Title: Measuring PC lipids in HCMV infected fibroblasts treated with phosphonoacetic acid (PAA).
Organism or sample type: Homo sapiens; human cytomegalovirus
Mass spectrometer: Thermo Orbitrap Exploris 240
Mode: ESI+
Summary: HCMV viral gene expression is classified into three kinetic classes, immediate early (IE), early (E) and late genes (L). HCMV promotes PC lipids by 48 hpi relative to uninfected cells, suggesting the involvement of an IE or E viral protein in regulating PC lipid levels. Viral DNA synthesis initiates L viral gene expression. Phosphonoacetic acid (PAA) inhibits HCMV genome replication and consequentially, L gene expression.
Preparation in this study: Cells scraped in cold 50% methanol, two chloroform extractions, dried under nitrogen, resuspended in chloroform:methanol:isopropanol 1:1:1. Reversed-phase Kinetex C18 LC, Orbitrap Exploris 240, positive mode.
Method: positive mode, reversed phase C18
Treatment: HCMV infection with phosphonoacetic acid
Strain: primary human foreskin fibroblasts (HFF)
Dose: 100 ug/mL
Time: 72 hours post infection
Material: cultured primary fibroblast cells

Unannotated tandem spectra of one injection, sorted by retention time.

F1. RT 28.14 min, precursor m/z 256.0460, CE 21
63.0937 5
88.0755 5
125.0316 5
194.0094 71
256.0459 100

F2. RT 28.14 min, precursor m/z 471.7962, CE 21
74.9999 18
99.9741 15
136.1118 17
144.1724 16
203.0854 100
326.2665 16
423.9930 18
426.5188 17

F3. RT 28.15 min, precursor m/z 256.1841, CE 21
56.9421 1
97.9249 1
178.0111 1
194.0092 10
256.1843 100

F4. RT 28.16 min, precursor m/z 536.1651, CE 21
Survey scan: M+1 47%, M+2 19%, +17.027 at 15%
62.9508 28
82.8785 36
83.0641 27
130.9854 33
216.2310 30
246.9018 28
281.0508 45
299.0615 75
528.0621 30
533.0294 34
536.1658 100

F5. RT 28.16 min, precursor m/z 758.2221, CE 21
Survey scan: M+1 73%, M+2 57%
149.0449 8
221.0843 5
225.0430 5
239.0949 7
281.0512 8
299.0617 36
341.0184 6
344.9765 4
355.0697 15
359.0284 16
415.0367 13
429.0902 13
503.1075 13
758.2218 100

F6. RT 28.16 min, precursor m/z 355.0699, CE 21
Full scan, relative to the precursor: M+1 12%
50.0321 8
140.9024 8
285.0108 10
355.0697 100

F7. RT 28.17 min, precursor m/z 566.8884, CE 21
90.1202 89
156.9650 100
163.7939 84
209.7856 91
401.9986 98

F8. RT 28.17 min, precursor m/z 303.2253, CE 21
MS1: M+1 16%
76.5280 38
89.9539 37
102.1277 100
115.6287 35
190.4044 35
209.1443 41

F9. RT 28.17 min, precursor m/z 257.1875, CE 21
77.9068 8
88.9697 7
127.8760 6
130.9811 6
166.9976 6
195.0128 9
257.1877 100

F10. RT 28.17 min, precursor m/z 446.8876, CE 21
52.0773 18
83.0816 18
91.0669 23
149.0232 36
203.0849 100

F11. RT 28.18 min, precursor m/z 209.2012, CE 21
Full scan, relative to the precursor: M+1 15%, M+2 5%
52.9300 1
149.0232 2
149.0757 1
209.2012 100

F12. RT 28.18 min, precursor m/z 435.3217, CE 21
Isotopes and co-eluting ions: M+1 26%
99.8542 88
110.9534 90
166.9398 91
243.0327 85
372.3256 100

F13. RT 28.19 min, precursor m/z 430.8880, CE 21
69.9479 15
109.0748 17
135.9798 17
158.9641 100
164.9209 25
203.0855 84
351.0689 17

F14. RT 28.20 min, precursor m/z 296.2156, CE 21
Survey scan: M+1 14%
54.9167 4
63.9288 4
73.0558 4
82.0089 4
90.9767 15
125.1072 21
207.1855 36
296.2155 100

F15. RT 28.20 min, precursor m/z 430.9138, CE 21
73.9133 17
98.9843 27
158.9639 90
169.0822 15
203.0852 100
208.9533 22
230.0866 17
294.8783 29

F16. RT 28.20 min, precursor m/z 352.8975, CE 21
67.0448 62
80.9479 82
136.8897 53
202.0897 100
244.0643 51
274.3085 55

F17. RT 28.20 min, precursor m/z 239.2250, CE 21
89.0595 50
102.1277 100
116.0034 38

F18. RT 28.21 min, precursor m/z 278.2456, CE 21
52.9166 16
58.9050 15
80.9480 20
90.9769 28
116.8991 18
149.0233 82
162.1351 16
167.0339 40
203.0856 100
266.7669 19
278.2460 73

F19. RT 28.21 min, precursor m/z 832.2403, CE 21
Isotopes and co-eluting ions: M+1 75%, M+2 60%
89.8629 5
112.8876 5
149.0451 6
221.0845 13
281.0506 8
285.0101 6
299.0619 29
355.0700 67
359.0283 11
415.0349 8
461.9117 5
503.1040 5
574.7317 6
832.2403 100

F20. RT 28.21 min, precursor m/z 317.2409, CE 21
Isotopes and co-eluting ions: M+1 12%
63.7385 29
66.8453 24
80.6277 32
102.1279 100
103.2923 29
117.7598 25
215.6763 26
235.2850 30
263.4515 28

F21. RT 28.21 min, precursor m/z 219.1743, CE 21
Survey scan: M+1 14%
76.3725 6
109.6143 6
219.1741 100

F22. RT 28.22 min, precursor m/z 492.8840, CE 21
85.1013 4
102.1277 100
103.1311 5
106.0855 3
151.0758 3
158.9641 7
379.2679 3
431.9009 3
492.8851 7

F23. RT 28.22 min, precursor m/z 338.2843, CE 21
83.9022 19
88.8923 17
203.0853 100
256.2636 51
338.2850 85

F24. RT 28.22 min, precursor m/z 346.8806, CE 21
80.9479 100
147.0735 38
202.0898 61
240.0021 48
285.0074 42

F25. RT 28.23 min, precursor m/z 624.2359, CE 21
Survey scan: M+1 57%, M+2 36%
202.0899 45
221.0838 36
239.0951 41
252.9779 34
257.9505 29
315.2839 30
319.1504 35
409.3730 32
578.3574 29
624.2347 100

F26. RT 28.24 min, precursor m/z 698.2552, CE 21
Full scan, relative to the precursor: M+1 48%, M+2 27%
86.9646 15
102.0176 15
112.8709 16
137.1608 18
154.8385 17
161.9136 14
203.0855 100
225.0429 31
239.0953 36
295.1031 49
299.0619 35
369.1212 30
698.2551 96

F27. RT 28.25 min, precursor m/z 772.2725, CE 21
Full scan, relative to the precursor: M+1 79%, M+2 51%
135.0789 16
179.1233 18
202.0780 100
203.0847 21
210.0708 17
295.1040 19
314.2897 15
474.7958 17

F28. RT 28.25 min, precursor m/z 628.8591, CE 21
86.9640 21
158.9646 29
202.0772 100

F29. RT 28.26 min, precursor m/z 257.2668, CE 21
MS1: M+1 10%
52.0621 4
195.0128 7
202.0779 28
203.0852 5
215.8060 4
225.7731 4
257.2667 100

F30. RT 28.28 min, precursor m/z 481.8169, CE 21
68.9281 26
71.0339 22
103.1348 21
118.8466 21
181.2135 24
202.0779 100
203.0822 32
363.7906 36

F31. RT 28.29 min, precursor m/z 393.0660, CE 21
71.0856 30
85.0384 15
105.9317 19
149.0233 86
150.0266 48
170.0263 20
202.0777 100
203.0845 33
393.0673 24

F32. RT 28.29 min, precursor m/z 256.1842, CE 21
132.0271 1
194.0091 12
256.1841 100

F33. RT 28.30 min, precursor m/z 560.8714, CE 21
77.0137 42
158.9640 100
283.9702 46
285.3330 52
390.1158 54
424.8976 51
502.0787 45

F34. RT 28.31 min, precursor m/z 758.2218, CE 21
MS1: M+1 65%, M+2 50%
149.0449 6
167.0552 5
203.0856 18
221.0845 8
225.0428 6
239.0948 7
281.0511 11
299.0616 36
355.0693 13
359.0288 16
415.0371 13
429.0888 11
503.1057 12
758.2214 100

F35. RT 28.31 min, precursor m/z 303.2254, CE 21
55.9006 35
67.9331 34
88.8837 37
90.1227 33
102.1277 100
114.8789 41

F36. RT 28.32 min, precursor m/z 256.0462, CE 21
91.0779 6
133.8681 6
194.0091 61
256.0459 100

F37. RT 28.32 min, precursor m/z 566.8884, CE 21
80.0637 77
111.0338 85
146.8736 83
160.0945 81
316.0706 100
561.3506 85

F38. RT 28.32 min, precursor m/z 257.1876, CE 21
162.1563 8
199.1729 8
257.1881 100

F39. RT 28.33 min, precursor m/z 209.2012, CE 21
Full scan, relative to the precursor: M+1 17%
58.0107 2
66.9393 2
136.0986 2
149.0234 3
209.2013 100

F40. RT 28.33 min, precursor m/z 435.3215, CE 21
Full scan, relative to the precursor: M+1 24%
54.8333 71
56.6763 69
56.8642 75
68.5546 100
68.6373 70
69.4357 75
123.4198 76
154.4274 82
167.7735 74
240.7839 64
244.2946 73
371.7620 66

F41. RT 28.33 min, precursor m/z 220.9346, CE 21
60.9860 36
76.1104 36
90.9768 100
180.0471 42
206.2396 36
210.9690 34
220.9353 39

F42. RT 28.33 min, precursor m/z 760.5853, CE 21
184.0734 44
221.0845 37
281.0526 23
299.0616 42
300.0621 29
301.0596 35
341.0158 25
357.0681 30
359.0283 29
361.0259 26
429.0916 18
431.0862 22
505.1063 24
760.5838 100

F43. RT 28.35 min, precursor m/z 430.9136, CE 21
74.9911 19
98.9842 33
158.9641 82
203.0856 100
350.9992 21

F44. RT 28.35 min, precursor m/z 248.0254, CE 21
52.0547 12
58.0855 10
85.0828 12
174.9728 19
203.0850 62
232.1261 9
248.0256 100

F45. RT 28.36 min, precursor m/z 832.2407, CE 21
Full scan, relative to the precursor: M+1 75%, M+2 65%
91.0574 5
131.1767 5
167.0551 8
221.0843 12
239.0945 8
281.0512 10
299.0619 19
355.0701 49
359.0287 7
415.0333 5
429.0879 9
503.1075 8
790.1632 5
832.2405 100

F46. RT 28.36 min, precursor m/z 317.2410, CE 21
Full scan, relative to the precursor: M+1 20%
102.1278 100
109.1260 25
139.1096 27
142.9039 32
231.9439 30
304.2247 31
306.3698 28
309.0393 26

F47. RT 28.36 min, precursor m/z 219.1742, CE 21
101.1024 7
219.1743 100

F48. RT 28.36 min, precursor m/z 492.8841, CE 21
75.9838 4
85.1010 4
102.1277 100
158.9641 17
203.0857 23
286.9413 4
353.7505 4
389.0471 4
474.8907 4
492.8868 6

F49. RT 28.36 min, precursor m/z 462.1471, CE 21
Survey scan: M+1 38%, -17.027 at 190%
200.8719 15
203.0850 100
286.3204 13
325.7193 14
392.6903 14

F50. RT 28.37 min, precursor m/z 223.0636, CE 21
50.9762 11
68.9173 13
108.0378 13
149.0234 13
164.9208 15
223.0636 100

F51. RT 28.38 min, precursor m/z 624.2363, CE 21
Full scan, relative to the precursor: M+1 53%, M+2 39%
78.0503 23
95.1073 24
126.0201 24
215.8590 26
221.0837 41
289.9165 25
295.1037 44
312.9650 25
335.7536 24
624.2352 100

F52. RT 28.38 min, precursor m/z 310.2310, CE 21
52.9918 20
56.8993 18
62.0071 19
207.1852 29
310.2315 100

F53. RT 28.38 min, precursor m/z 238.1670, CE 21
61.0631 7
131.0855 23
132.0890 20
198.0877 7
203.0852 33
238.1669 100

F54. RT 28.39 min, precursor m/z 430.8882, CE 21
98.9842 34
152.0166 15
158.9641 100
231.2710 14
277.0157 22
289.7351 17
294.9360 14
322.3087 15
361.0262 16

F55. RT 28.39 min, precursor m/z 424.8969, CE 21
77.9076 15
80.1039 15
158.9641 50
172.8721 15
203.0857 100
424.8969 35

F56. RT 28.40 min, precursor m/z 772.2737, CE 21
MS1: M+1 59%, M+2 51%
84.9691 71
105.8775 63
188.0196 79
213.0782 68
224.9542 71
359.2330 70
389.7941 68
720.9793 66
772.2743 100

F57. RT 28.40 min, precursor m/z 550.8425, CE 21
203.0855 100
357.0760 22
458.3763 21
515.1208 22

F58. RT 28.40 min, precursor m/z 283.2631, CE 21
62.0294 32
89.0600 49
196.9517 40
214.0465 31
283.2627 100

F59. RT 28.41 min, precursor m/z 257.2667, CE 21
79.1048 6
191.9486 6
257.2670 100

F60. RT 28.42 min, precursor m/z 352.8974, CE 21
132.8512 21
171.2105 22
203.0851 100
262.7673 18
275.2253 19
314.3057 21
337.2851 19

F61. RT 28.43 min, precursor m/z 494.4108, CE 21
102.9562 14
203.0856 100
212.8953 16
237.8455 16
238.1121 16
446.0362 17

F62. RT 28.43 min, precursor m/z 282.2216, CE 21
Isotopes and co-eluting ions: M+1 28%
53.0229 18
90.9768 19
101.0943 17
104.0621 17
181.0979 16
282.2220 100

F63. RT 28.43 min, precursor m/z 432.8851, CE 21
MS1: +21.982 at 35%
75.0076 58
88.9297 72
98.9841 100
156.0087 65
175.1073 56
187.9584 66
210.9490 60
343.1818 65

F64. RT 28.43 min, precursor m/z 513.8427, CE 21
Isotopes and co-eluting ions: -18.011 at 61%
133.9538 20
203.0851 100
285.1827 22
352.9895 23
487.4728 22

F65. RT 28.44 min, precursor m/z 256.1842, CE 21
194.0095 12
256.1841 100

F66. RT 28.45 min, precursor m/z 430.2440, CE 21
98.9841 27
137.0799 22
158.9641 100
173.8509 24
259.7660 22
334.7074 22
360.0298 27
417.7585 23
430.2440 50

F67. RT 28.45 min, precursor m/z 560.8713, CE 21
70.9933 100
74.1028 98
76.9167 92
211.0920 97

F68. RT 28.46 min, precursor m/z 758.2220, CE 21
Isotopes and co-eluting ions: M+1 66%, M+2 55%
149.0450 8
184.0730 3
221.0839 6
225.0431 9
239.0948 8
281.0515 8
299.0619 34
341.0170 5
355.0699 13
359.0285 18
415.0363 15
429.0885 15
503.1053 13
758.2212 100

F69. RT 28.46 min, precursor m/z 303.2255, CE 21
58.0723 21
102.1278 83
203.0850 100
253.8546 24

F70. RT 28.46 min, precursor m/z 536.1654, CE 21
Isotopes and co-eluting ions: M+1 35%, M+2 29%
68.0562 24
99.9352 22
106.9918 23
110.8775 20
119.1115 22
202.0779 95
203.0808 24
244.2612 26
247.2686 22
281.0488 27
299.0611 45
415.0352 31
536.1662 100

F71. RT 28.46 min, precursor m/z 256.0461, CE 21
86.9907 6
88.8923 6
113.8427 6
194.0093 44
202.0777 27
256.0458 100

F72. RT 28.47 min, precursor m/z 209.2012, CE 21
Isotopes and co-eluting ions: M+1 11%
107.9003 2
174.9968 2
177.1490 2
178.9125 2
202.0780 10
209.2011 100

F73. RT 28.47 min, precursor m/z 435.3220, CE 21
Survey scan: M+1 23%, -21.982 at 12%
50.0451 21
62.0798 17
66.0760 18
154.9228 20
202.0774 100
214.9631 17
228.2084 20

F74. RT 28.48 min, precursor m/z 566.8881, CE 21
147.8530 17
202.0776 100
234.2167 15
290.8258 16
322.1225 19
429.1399 18

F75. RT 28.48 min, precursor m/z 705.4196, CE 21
202.0777 100
203.0837 21
249.8559 17
270.7087 18

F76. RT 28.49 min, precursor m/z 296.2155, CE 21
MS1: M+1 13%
90.9766 14
125.1073 18
185.1832 5
193.8967 5
200.7950 5
202.0777 35
207.1855 43
230.8784 5
266.1305 6
296.2153 100

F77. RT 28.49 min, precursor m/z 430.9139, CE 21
98.9843 40
123.1366 16
127.8793 18
158.9641 100
202.0778 76
208.9531 23
318.9211 22
430.9155 33

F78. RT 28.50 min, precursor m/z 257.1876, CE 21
109.0725 9
116.0539 10
202.0775 51
221.2155 10
250.0003 12
257.1872 100

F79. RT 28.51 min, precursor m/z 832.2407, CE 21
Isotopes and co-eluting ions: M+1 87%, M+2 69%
149.0447 8
188.0267 5
221.0846 12
225.0423 6
239.0959 9
281.0518 6
285.0106 7
299.0613 22
355.0697 48
359.0279 13
415.0358 13
429.0881 6
500.8255 5
832.2396 100

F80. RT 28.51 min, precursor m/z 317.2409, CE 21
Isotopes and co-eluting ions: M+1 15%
102.1278 100
128.9399 20
168.2173 21
299.1620 23

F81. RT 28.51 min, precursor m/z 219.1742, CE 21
84.9257 6
163.0415 6
182.0087 7
219.1741 100

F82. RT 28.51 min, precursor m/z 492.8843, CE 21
63.9741 7
73.0916 7
102.1276 100
103.9680 6
158.9642 16
234.2117 6

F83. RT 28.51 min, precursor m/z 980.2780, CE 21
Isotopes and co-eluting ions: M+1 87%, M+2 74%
123.9185 48
318.1406 49
387.7986 44
477.6837 45
500.2586 49
585.9582 55
687.7504 48
980.2731 100

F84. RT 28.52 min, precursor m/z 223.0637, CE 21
149.0232 25
223.0635 100

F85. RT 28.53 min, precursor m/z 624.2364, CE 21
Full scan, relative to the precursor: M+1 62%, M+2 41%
72.9754 25
107.8703 26
177.8859 31
221.0847 38
225.0432 50
295.1038 33
369.1237 41
476.0027 29
598.2551 27
624.2355 100

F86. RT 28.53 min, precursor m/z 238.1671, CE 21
68.0831 8
94.1278 7
102.0709 6
116.0964 8
131.0856 17
132.0890 24
166.1320 8
238.1670 100

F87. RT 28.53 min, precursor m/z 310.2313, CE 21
201.0707 18
207.1860 36
310.2310 100

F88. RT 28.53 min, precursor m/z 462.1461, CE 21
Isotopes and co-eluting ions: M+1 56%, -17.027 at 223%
85.9262 85
182.0502 100
248.8870 90
300.2181 85

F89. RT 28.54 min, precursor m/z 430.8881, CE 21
98.9843 21
158.9637 100
302.2935 21
430.8875 33

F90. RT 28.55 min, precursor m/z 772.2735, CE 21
156.8779 17
203.0853 100
219.2223 21
221.0843 23
290.2999 17
312.0252 19
441.6796 17
772.2731 36

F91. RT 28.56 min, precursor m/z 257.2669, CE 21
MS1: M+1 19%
59.9570 5
88.0481 5
130.0376 6
141.9102 6
160.9579 6
257.2668 100
